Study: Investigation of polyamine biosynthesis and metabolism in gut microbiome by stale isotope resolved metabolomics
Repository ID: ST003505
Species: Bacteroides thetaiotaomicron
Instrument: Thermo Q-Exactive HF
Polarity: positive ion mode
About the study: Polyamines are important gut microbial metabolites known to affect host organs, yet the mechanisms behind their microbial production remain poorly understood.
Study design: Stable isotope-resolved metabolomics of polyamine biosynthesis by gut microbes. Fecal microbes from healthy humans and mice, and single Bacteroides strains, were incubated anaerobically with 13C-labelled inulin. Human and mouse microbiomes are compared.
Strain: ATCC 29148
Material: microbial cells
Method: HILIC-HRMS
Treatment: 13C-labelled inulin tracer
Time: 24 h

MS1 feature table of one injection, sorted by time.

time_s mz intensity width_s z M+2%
1255 59.0611 1.4e6 1 - -
1256 59.0611 1.4e6 3 - -
1256 74.0971 6.9e5 3 - -
1256 60.0452 3.0e5 5 - -
1256 131.0816 1.9e5 1 - -
1257 131.0816 2.1e5 4 - -
1258 60.0451 2.7e5 1 - -
1258 104.0710 9.1e5 2 - -
1258 128.9537 7.5e5 12 - -
1258 168.9461 2.9e5 42 - -
1259 126.0527 2.7e5 4 - -
1260 59.0611 1.4e6 2 - -
1260 104.0710 8.9e5 2 - -
1260 74.0971 6.7e5 3 - -
1260 234.9179 2.0e5 36 - -
1260 101.0796 5.2e5 1 - -
1261 338.3416 1.4e6 1 1 3
